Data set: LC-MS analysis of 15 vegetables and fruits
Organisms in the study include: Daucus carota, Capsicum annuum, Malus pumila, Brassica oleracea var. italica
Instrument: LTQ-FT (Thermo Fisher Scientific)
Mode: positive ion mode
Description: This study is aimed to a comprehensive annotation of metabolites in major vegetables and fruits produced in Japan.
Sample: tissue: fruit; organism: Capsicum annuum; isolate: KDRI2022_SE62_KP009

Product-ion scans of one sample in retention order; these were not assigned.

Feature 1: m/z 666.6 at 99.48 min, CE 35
287.1[507] 298.1[156] 325.6[200] 466.8[165] 502.7[186] 517.0[199] 535.1[407] 580.3[152] 594.7[327] 595.7[178]
617.8[205] 620.5[325] 625.1[230] 630.5[339] 633.3[216] 635.2[371] 638.8[251] 648.0[1000] 648.7[573] 649.6[157]
652.4[155] 657.4[472]

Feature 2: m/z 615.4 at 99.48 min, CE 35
221.1[48] 247.3[40] 261.1[89] 271.1[36] 299.0[60] 307.4[95] 357.1[41] 359.1[46] 387.3[40] 389.2[48]
415.2[52] 429.3[180] 447.1[63] 509.4[37] 513.5[34] 523.5[37] 539.4[30] 557.6[68] 579.3[42] 583.3[37]
597.3[1000] 598.3[69]

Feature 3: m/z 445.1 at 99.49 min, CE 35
137.0[62] 179.0[31] 192.1[150] 207.0[25] 209.1[38] 221.3[32] 225.0[52] 256.1[44] 260.1[32] 263.3[25]
277.3[31] 341.1[184] 371.3[23] 385.5[33] 387.2[45] 409.3[49] 411.2[57] 417.4[81] 426.7[196] 427.4[130]
429.1[1000] 435.9[50]

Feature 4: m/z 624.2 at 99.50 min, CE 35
238.5[207] 262.2[188] 267.1[378] 281.2[275] 310.4[306] 328.2[183] 355.1[1000] 371.4[359] 391.5[176] 539.2[194]
549.5[294] 552.7[391] 557.3[255] 564.5[325] 567.3[234] 570.9[243] 577.8[260] 592.2[518] 593.3[262] 595.7[220]
605.6[956] 606.6[354]

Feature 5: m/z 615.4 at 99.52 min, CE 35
221.1[38] 247.2[31] 261.0[49] 277.2[43] 285.2[60] 299.2[42] 307.4[127] 308.5[37] 315.3[46] 357.1[31]
358.1[47] 363.3[46] 371.3[36] 377.3[50] 389.3[45] 415.3[52] 429.4[130] 447.1[31] 509.4[67] 557.4[124]
597.4[1000] 598.3[81]

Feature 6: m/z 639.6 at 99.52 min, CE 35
205.0[77] 223.2[42] 249.1[76] 333.4[51] 341.4[46] 369.5[79] 371.3[218] 387.2[69] 389.3[1000] 390.7[42]
406.8[602] 424.8[45] 439.3[56] 472.5[39] 487.0[60] 533.3[56] 563.5[59] 581.5[113] 598.0[71] 611.5[177]
621.4[981] 622.5[39]

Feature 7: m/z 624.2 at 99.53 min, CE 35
236.2[115] 267.0[265] 284.4[98] 293.4[96] 355.1[1000] 371.3[105] 381.4[130] 445.4[126] 471.3[126] 472.3[100]
550.6[105] 560.4[207] 567.2[154] 575.1[124] 587.2[100] 588.8[175] 591.6[109] 593.2[100] 596.0[165] 605.5[630]
606.2[565] 608.0[125]

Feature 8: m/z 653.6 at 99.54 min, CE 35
200.9[105] 204.9[93] 233.0[67] 265.3[77] 313.0[59] 333.3[79] 341.0[68] 355.4[177] 369.4[92] 371.2[141]
383.2[508] 389.2[90] 401.1[264] 403.3[93] 417.4[78] 425.4[132] 431.4[96] 443.3[99] 593.3[58] 599.5[80]
612.0[75] 635.4[1000]

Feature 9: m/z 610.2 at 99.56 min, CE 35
221.1[40] 267.0[199] 281.1[119] 285.0[28] 355.1[1000] 370.9[35] 576.9[28]

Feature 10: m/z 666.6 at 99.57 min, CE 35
287.1[1000] 309.7[174] 311.4[227] 358.5[184] 389.2[183] 419.2[289] 425.5[254] 429.2[642] 439.5[167] 447.3[221]
491.3[205] 517.3[181] 535.1[270] 583.9[242] 601.1[237] 624.9[158] 626.4[304] 631.2[293] 635.6[217] 638.0[156]
649.6[911] 650.8[229]

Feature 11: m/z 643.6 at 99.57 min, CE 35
237.1[22] 308.4[38] 309.6[24] 321.3[23] 335.4[1000] 336.4[332] 355.1[21] 372.0[38] 555.2[23] 557.1[28]
585.6[45] 594.1[44] 597.7[39] 607.3[27] 625.4[57] 626.3[36]

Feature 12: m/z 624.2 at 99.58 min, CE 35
248.9[160] 253.0[166] 266.9[118] 270.2[107] 281.2[240] 324.9[178] 342.4[150] 355.1[1000] 378.5[98] 381.4[100]
401.2[183] 408.8[105] 506.2[121] 539.4[219] 549.2[198] 563.4[156] 580.9[227] 587.6[194] 590.4[115] 591.5[107]
605.7[305] 606.5[756]

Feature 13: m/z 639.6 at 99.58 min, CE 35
205.0[42] 249.3[43] 304.3[52] 333.3[72] 335.4[152] 369.3[108] 371.2[167] 373.0[57] 389.3[929] 405.0[64]
406.9[572] 437.3[40] 439.4[46] 441.3[50] 565.6[49] 567.8[48] 581.3[169] 603.3[135] 611.6[368] 620.7[47]
621.5[1000] 622.5[65]

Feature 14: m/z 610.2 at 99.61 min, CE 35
221.1[47] 266.9[190] 281.0[101] 284.9[26] 355.0[1000] 370.9[48] 489.0[21] 576.9[20]

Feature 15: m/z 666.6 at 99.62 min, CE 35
287.1[812] 329.3[90] 374.3[122] 397.2[89] 406.6[82] 407.3[86] 415.1[152] 419.2[77] 445.5[82] 475.3[111]
497.5[74] 535.0[405] 536.8[109] 551.2[119] 599.2[99] 600.2[95] 607.5[85] 617.2[125] 618.3[76] 621.5[144]
636.4[100] 649.4[1000]

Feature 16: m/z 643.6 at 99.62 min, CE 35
275.2[21] 286.0[27] 308.4[86] 309.4[35] 333.6[25] 335.4[1000] 336.4[288] 337.5[23] 341.5[24] 372.1[22]
560.8[22] 589.8[26] 608.2[32] 612.3[28] 625.5[66] 626.2[41]

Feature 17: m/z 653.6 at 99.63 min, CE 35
187.2[112] 189.2[113] 201.1[306] 215.0[166] 271.1[91] 323.2[135] 327.1[93] 333.4[101] 341.1[97] 354.8[89]
371.2[110] 383.4[686] 387.4[87] 389.3[280] 401.3[367] 419.0[107] 439.3[90] 443.4[81] 565.4[97] 596.9[83]
599.5[144] 635.5[1000]

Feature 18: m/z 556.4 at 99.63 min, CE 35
176.9[24] 257.1[25] 301.1[28] 371.3[63] 435.2[21] 495.3[21] 538.6[63] 539.4[1000]

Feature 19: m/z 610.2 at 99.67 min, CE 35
221.1[58] 267.0[200] 281.1[100] 285.0[21] 355.0[1000] 371.0[37]

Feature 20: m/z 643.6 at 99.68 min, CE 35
308.2[75] 309.4[33] 333.1[24] 335.3[1000] 336.4[291] 337.4[27] 355.1[21] 523.3[21] 597.3[21] 606.9[31]
625.4[106]

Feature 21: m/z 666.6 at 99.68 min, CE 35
287.1[390] 311.3[135] 322.9[67] 355.2[82] 359.1[67] 361.3[76] 377.3[130] 389.3[94] 407.0[90] 417.3[102]
421.2[92] 429.2[182] 447.1[76] 475.3[128] 523.8[184] 535.1[134] 593.3[68] 596.7[105] 597.4[71] 635.4[116]
645.0[99] 649.4[1000]

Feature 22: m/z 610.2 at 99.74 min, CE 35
221.0[40] 223.1[30] 251.1[25] 253.0[20] 266.9[144] 268.0[95] 268.9[141] 281.1[97] 282.1[45] 283.0[91]
284.8[33] 287.0[39] 305.4[35] 355.0[632] 356.1[396] 357.1[1000] 370.9[37] 371.9[23] 372.9[47] 578.9[49]
593.6[34] 594.4[29]

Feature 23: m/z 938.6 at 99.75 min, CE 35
341.1[206] 417.2[703] 418.1[147] 431.1[188] 432.3[236] 433.1[132] 448.9[178] 624.9[101] 626.6[278] 627.6[91]
666.4[99] 674.5[140] 680.8[195] 685.7[86] 688.6[93] 695.3[220] 703.1[116] 721.4[79] 775.5[121] 885.4[217]
903.2[1000] 921.3[87]

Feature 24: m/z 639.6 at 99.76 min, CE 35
287.1[39] 313.1[56] 331.2[98] 333.4[73] 335.3[122] 369.2[115] 371.3[147] 373.4[54] 375.5[76] 387.2[84]
389.3[863] 391.3[39] 406.6[104] 407.2[255] 443.5[76] 449.1[38] 477.5[39] 551.4[78] 579.6[46] 581.5[81]
611.6[261] 621.6[1000]

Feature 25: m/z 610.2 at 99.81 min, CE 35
221.0[59] 222.1[34] 266.9[223] 268.1[135] 281.1[111] 282.1[65] 284.9[33] 355.0[1000] 356.0[993] 370.9[40]
371.8[31] 416.0[28] 577.3[28] 577.9[33] 592.4[26] 593.5[40]

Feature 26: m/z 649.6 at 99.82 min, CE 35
255.2[38] 262.9[58] 311.1[44] 313.4[37] 319.4[37] 323.1[53] 328.0[25] 341.0[28] 350.7[43] 351.4[219]
359.3[29] 369.3[244] 397.4[26] 421.7[31] 549.3[27] 575.6[1000] 592.5[29] 593.3[337] 613.4[24] 631.1[30]
631.7[144] 632.7[43]

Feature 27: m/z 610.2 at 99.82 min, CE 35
221.0[70] 222.1[25] 223.2[22] 267.0[173] 268.1[110] 269.0[180] 281.0[94] 282.2[49] 283.1[80] 285.1[22]
305.4[29] 355.1[771] 356.0[399] 357.1[1000] 371.9[21] 372.9[27] 417.1[26] 490.9[28] 578.8[38] 593.5[69]

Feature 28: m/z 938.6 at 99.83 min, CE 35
319.6[192] 375.3[111] 417.2[1000] 431.4[245] 434.1[131] 435.1[393] 438.0[135] 450.4[116] 472.2[133] 509.2[115]
553.5[120] 600.6[112] 627.3[141] 685.7[295] 693.5[108] 736.4[171] 739.4[193] 792.6[172] 808.7[143] 902.8[633]
903.5[802] 920.0[94]

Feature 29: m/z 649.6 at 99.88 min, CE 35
245.3[87] 263.1[71] 293.3[28] 311.3[109] 323.3[64] 333.5[22] 341.4[68] 351.2[175] 367.3[62] 369.2[410]
397.1[39] 575.6[1000] 589.1[21] 592.7[118] 593.3[243] 613.4[52] 631.1[131] 631.9[40]

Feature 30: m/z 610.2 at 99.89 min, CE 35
221.0[70] 222.1[28] 251.1[21] 267.0[219] 268.1[119] 281.0[86] 282.1[65] 284.9[42] 355.1[821] 356.0[1000]
371.1[49] 372.1[36] 416.1[26] 577.8[47] 593.7[38]

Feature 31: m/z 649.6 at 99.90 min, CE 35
245.3[134] 253.3[25] 263.2[129] 264.1[62] 281.3[36] 291.2[27] 311.3[91] 323.4[112] 324.3[70] 351.2[101]
352.3[67] 367.4[79] 369.3[546] 370.3[138] 575.5[620] 576.5[1000] 593.2[146] 594.1[219] 615.6[33] 632.0[82]
632.7[187] 634.0[24]

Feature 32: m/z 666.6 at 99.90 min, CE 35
229.7[204] 276.6[160] 287.1[377] 311.4[325] 326.9[185] 329.4[365] 337.4[160] 358.0[218] 489.1[1000] 520.0[161]
535.2[513] 567.3[161] 578.2[159] 609.2[160] 617.8[192] 630.8[231] 631.4[241] 646.7[202] 648.2[410] 648.8[275]
649.5[234] 666.5[321]

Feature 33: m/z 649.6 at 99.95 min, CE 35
245.2[57] 263.3[86] 291.2[26] 309.2[24] 311.1[69] 313.0[25] 323.3[86] 341.2[27] 351.3[148] 367.3[56]
368.7[33] 369.3[301] 575.6[1000] 592.4[30] 593.1[335] 613.7[31] 630.7[23] 631.5[101]

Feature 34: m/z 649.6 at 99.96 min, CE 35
245.2[62] 246.1[57] 263.2[90] 293.3[35] 311.1[78] 312.3[37] 319.4[39] 323.2[116] 324.4[40] 351.2[170]
352.4[114] 367.3[54] 369.2[551] 370.4[178] 575.5[830] 576.6[1000] 593.2[375] 594.3[305] 613.7[42] 614.8[34]
631.5[35] 632.6[108]

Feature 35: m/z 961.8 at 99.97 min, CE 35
373.3[53] 429.3[20] 625.5[1000] 642.6[277] 643.3[141] 665.7[31] 887.8[125]

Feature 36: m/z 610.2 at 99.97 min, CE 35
221.1[60] 222.2[32] 267.0[221] 268.1[164] 281.0[108] 282.0[78] 284.9[43] 285.9[36] 355.0[807] 356.0[1000]
371.2[39] 372.0[35] 416.1[21] 577.9[39] 593.2[27]

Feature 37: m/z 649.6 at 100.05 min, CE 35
245.3[103] 246.3[38] 263.2[127] 264.2[39] 309.2[37] 311.2[89] 319.4[35] 323.3[135] 324.3[43] 327.2[38]
341.4[37] 351.2[175] 352.3[115] 369.2[511] 370.3[267] 575.5[1000] 576.6[921] 593.3[393] 594.4[236] 631.5[93]
632.6[319] 633.3[36]

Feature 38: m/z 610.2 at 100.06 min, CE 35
221.1[61] 267.0[199] 281.0[87] 285.0[27] 355.1[1000] 370.9[42] 415.0[25] 576.8[27]

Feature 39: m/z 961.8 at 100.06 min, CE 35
373.2[57] 390.9[22] 429.5[21] 625.4[1000] 642.8[397] 666.0[34] 887.9[130]

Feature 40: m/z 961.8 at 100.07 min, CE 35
373.2[64] 391.0[29] 429.2[40] 625.4[1000] 626.5[355] 641.9[21] 642.9[517] 644.1[101] 666.1[22] 887.8[147]
888.8[67]

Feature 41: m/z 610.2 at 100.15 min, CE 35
221.0[49] 267.0[219] 281.1[98] 285.0[28] 355.0[1000] 370.9[50] 415.0[27] 576.9[22]

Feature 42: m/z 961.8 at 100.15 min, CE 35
373.2[68] 391.0[28] 429.4[27] 625.4[1000] 642.1[49] 642.9[347] 887.8[125]

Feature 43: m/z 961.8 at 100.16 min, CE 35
373.2[51] 429.3[39] 625.4[1000] 626.5[460] 642.0[21] 643.0[418] 644.0[115] 665.7[26] 887.8[94] 888.8[67]

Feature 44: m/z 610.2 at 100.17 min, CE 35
221.1[71] 222.2[28] 251.1[27] 267.0[186] 268.1[117] 269.1[155] 281.1[74] 282.0[48] 283.1[67] 287.0[27]
305.4[30] 355.0[708] 356.1[571] 357.1[1000] 371.0[34] 372.2[26] 373.0[50] 417.2[26] 491.1[34] 578.9[37]
593.5[28] 594.5[46]

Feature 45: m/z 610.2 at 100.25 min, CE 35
221.1[52] 267.0[189] 281.0[92] 285.0[30] 355.0[1000] 371.0[44] 415.0[21] 576.8[22]

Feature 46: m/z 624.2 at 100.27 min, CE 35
227.2[126] 265.2[93] 267.2[293] 271.0[116] 296.2[70] 335.4[137] 353.4[78] 355.1[1000] 371.1[114] 437.1[84]
493.3[134] 521.1[136] 534.8[108] 551.4[118] 553.6[216] 563.4[68] 564.1[69] 568.2[68] 577.4[75] 578.6[193]
605.3[516] 606.3[521]

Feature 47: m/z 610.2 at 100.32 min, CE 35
221.1[73] 222.1[35] 267.0[213] 268.0[140] 281.0[100] 282.2[73] 284.8[35] 285.8[22] 355.0[1000] 356.0[960]
370.9[45] 372.0[63] 416.1[35] 577.1[21] 577.9[37] 592.7[27] 593.6[36]

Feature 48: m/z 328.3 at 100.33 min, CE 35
250.2[30] 282.2[1000] 310.2[418] 327.9[23]

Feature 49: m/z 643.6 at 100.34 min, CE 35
308.4[63] 335.4[1000] 336.5[273] 337.5[44] 597.4[42] 607.5[21] 625.3[108] 643.7[22]

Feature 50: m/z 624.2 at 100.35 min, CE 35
221.0[175] 254.8[106] 267.2[261] 311.2[141] 355.1[1000] 368.5[115] 371.1[335] 395.3[96] 399.1[162] 421.4[143]
476.1[108] 494.0[131] 521.4[91] 559.3[98] 577.4[236] 579.5[133] 587.6[171] 588.3[344] 589.5[94] 592.6[271]
605.4[877] 606.3[421]

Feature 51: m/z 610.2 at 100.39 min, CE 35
221.0[60] 222.1[35] 267.0[215] 268.0[145] 281.1[105] 282.1[81] 285.0[28] 355.0[1000] 356.1[852] 370.9[58]
372.1[42] 415.9[24] 490.0[26] 578.0[58] 592.5[22] 593.5[36]

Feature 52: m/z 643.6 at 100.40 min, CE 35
307.4[22] 308.3[38] 333.4[21] 335.3[1000] 336.4[280] 348.4[20] 355.2[25] 445.3[36] 569.4[40] 576.2[37]
625.2[68] 626.4[24]

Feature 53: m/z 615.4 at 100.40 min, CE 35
221.2[52] 247.2[35] 261.3[40] 283.6[49] 285.3[38] 287.0[42] 299.2[36] 307.4[154] 308.3[55] 356.1[55]
357.0[69] 358.0[170] 359.2[94] 360.2[62] 377.3[47] 429.4[153] 509.4[39] 523.4[59] 557.3[149] 596.7[69]
597.4[1000] 598.4[199]

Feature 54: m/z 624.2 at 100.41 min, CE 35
267.0[217] 311.0[86] 319.3[92] 355.1[752] 372.2[72] 373.6[75] 389.1[159] 395.1[149] 403.1[105] 452.5[89]
503.2[85] 511.3[136] 545.2[74] 550.5[104] 565.0[115] 575.4[79] 579.3[105] 587.2[148] 589.5[84] 605.4[1000]
606.5[508] 607.3[178]

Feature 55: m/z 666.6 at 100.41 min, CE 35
287.2[1000] 288.1[92] 313.1[119] 337.2[96] 371.3[131] 389.4[150] 415.4[91] 417.5[159] 429.2[111] 433.3[135]
510.5[82] 517.4[88] 535.2[721] 536.3[127] 597.3[191] 618.8[238] 621.4[112] 623.4[88] 631.5[156] 636.3[122]
648.6[167] 649.4[804]

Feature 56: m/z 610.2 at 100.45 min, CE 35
221.1[61] 222.1[32] 267.0[228] 268.0[130] 281.0[103] 282.1[62] 284.9[31] 355.1[1000] 356.0[743] 370.9[52]
372.0[37] 577.8[26] 593.3[25]

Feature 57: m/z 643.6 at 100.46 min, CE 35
308.4[51] 309.2[46] 335.4[1000] 336.5[314] 337.4[22] 507.6[26] 580.4[35] 587.7[26] 625.2[62] 626.1[89]
641.5[22] 643.7[30]

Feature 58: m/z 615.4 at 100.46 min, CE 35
221.1[50] 261.2[48] 268.9[28] 270.1[45] 307.4[145] 308.4[39] 311.3[31] 315.0[36] 353.2[34] 357.2[81]
358.1[83] 360.0[52] 429.4[118] 445.4[34] 447.3[33] 497.4[29] 509.3[34] 523.4[42] 557.5[120] 579.7[34]
597.4[1000] 598.3[108]

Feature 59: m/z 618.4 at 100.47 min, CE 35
208.1[49] 221.1[93] 225.0[43] 233.2[47] 299.1[63] 309.4[95] 310.5[89] 325.3[164] 335.3[55] 337.1[46]
352.3[516] 363.2[69] 371.2[50] 378.2[47] 391.3[43] 472.3[232] 525.4[51] 526.3[58] 538.3[1000] 582.2[278]
599.9[173] 600.5[310]

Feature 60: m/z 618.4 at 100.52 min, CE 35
221.2[105] 225.1[71] 299.0[72] 309.4[54] 310.4[52] 325.2[50] 336.4[65] 352.3[591] 365.3[70] 389.3[47]
391.5[59] 471.7[53] 472.4[172] 490.4[68] 511.3[47] 525.5[76] 526.4[73] 538.3[1000] 564.5[61] 582.3[331]
599.2[121] 600.4[450]
